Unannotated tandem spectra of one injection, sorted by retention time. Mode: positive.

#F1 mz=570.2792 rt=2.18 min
[491.3125, 100.0]
[541.2545, 14.5]
[200.1362, 6.2]
[473.3065, 3.2]

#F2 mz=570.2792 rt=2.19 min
[491.3169, 100.0]
[226.1431, 15.3]
[110.1049, 13.4]
[352.8889, 6.8]
[473.3024, 5.2]

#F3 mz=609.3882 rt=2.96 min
[105.0701, 100.0]
[221.1373, 51.4]
[117.0902, 38.2]
[413.2180, 33.9]
[417.2785, 21.7]
[509.8051, 16.9]
[541.3670, 14.1]
[548.8328, 11.7]

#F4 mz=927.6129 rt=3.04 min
[429.1685, 100.0]
[129.0553, 65.1]

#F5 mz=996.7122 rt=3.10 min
[494.2130, 100.0]

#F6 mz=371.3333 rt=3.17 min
[268.2642, 100.0]
[74.0479, 41.6]
[73.0472, 35.6]
[95.0854, 17.1]
[87.0568, 16.9]
[185.0908, 8.1]
[85.0297, 5.4]
[267.9951, 3.4]

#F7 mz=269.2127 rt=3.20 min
[104.9927, 100.0]
[83.0847, 68.0]

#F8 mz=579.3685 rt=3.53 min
[184.0724, 100.0]
[519.3252, 34.0]
[522.3447, 7.1]
[525.9325, 6.1]

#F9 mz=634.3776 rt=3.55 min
[184.0730, 100.0]
[86.0976, 87.4]
[575.2546, 34.3]
[493.3485, 30.8]
[575.2892, 24.2]
[451.2981, 24.1]
[500.3068, 18.3]
[393.2386, 11.9]

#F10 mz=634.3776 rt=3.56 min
[184.0724, 100.0]
[634.3696, 68.9]
[396.0302, 55.0]
[534.2894, 51.1]
[333.1914, 31.9]
[451.3111, 22.0]

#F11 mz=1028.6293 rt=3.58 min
[534.2939, 100.0]
[104.1062, 18.4]
[71.0492, 16.8]
[599.4490, 7.2]
[89.0616, 5.6]
[520.3303, 5.3]

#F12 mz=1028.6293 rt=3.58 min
[534.2978, 100.0]
[104.1087, 39.8]
[475.2158, 19.0]
[580.3541, 8.7]

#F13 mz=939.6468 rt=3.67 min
[454.2980, 100.0]
[487.3526, 58.6]
[486.3423, 24.7]
[455.2989, 9.7]
[384.3498, 8.9]
[426.3024, 8.5]
[469.3376, 4.5]

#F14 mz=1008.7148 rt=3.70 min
[522.3578, 100.0]
[184.0768, 20.1]
[523.3562, 19.1]
[104.1070, 18.9]
[695.2838, 8.5]
[923.4445, 5.4]

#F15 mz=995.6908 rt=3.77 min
[509.3337, 100.0]
[401.2209, 13.2]
[583.3353, 11.1]
[547.2957, 9.3]
[780.5030, 8.7]
[510.3347, 5.1]

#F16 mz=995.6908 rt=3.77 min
[509.3358, 100.0]
[510.3402, 17.7]
[897.6066, 4.5]

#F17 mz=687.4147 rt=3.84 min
[629.3215, 100.0]
[505.3275, 27.0]
[671.4056, 23.2]
[662.5822, 22.7]
[548.2890, 20.5]
[427.3156, 19.8]
[609.3396, 18.4]
[162.9549, 17.7]
[385.1186, 17.4]
[489.2400, 17.2]
[185.0779, 16.2]
[319.2250, 15.4]
[628.3012, 13.8]
[363.1683, 8.2]

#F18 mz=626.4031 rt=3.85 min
[82.0735, 100.0]
[240.1657, 42.7]
[381.1456, 42.3]

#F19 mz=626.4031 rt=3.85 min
[283.2600, 100.0]
[354.8837, 55.6]
[609.4594, 42.3]
[141.0532, 38.1]
[565.2072, 33.5]

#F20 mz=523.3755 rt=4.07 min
[184.0736, 100.0]
[104.1071, 75.2]
[506.3600, 21.2]
[124.9988, 10.3]
[258.1078, 10.2]
[151.1108, 6.7]
[341.3052, 4.6]
[184.8092, 4.2]
[60.0822, 4.1]
[327.2020, 2.8]
[335.2597, 2.1]

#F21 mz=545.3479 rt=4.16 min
[104.1069, 100.0]
[487.2822, 38.4]
[180.0066, 11.1]
[309.2777, 8.9]
[341.3112, 4.1]

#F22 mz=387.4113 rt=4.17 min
[91.0546, 100.0]
[296.3318, 97.9]
[65.0388, 1.5]
[222.9253, 1.0]

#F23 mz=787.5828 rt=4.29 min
[655.5674, 100.0]
[637.5575, 37.7]
[199.1488, 24.5]
[735.5258, 7.8]
[403.1606, 6.3]
[221.1394, 6.1]
[673.5877, 4.6]
[98.1055, 4.4]
[547.3428, 3.1]

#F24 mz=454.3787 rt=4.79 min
[437.2003, 100.0]
[83.0856, 22.9]

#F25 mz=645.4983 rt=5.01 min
[93.0697, 100.0]
[337.2208, 51.1]
[71.0875, 44.8]
[359.1396, 32.7]
[435.2862, 13.1]

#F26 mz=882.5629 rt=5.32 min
[623.5049, 100.0]
[339.2853, 18.8]
[201.1612, 13.5]
[267.2113, 13.2]
[283.0164, 9.7]
[121.0988, 9.2]
[341.2510, 7.5]
[243.0281, 5.4]
[647.4521, 5.2]
[183.1160, 5.1]
[305.2539, 4.0]

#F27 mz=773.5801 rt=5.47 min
[184.0725, 100.0]
[773.5843, 23.3]
[715.4275, 17.8]
[591.4388, 4.7]

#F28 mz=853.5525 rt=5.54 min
[184.0723, 100.0]
[60.0812, 45.4]
[728.8386, 27.5]
[577.5128, 26.9]
[576.5096, 22.7]
[778.4828, 18.6]
[341.1270, 17.0]
[311.2916, 11.1]
[617.3916, 5.0]

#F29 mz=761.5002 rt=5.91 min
[621.4874, 100.0]
[184.0686, 40.8]
[337.2723, 34.0]
[91.0536, 14.4]
[355.0734, 10.1]
[79.0525, 9.8]
[702.4427, 9.6]
[185.0762, 9.3]
[311.2544, 7.3]
[431.0945, 5.8]
[231.1217, 4.3]

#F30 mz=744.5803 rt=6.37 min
[744.5856, 100.0]
[184.0732, 47.4]
[603.5264, 46.7]
[662.4866, 22.9]
[185.0777, 11.8]
[365.2647, 8.7]

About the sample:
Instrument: 6560 Q-TOF LC/MS
Study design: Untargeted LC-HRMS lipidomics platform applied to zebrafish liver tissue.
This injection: run type: pooled QC
Study: Lipidomics of zebrafish liver tissues
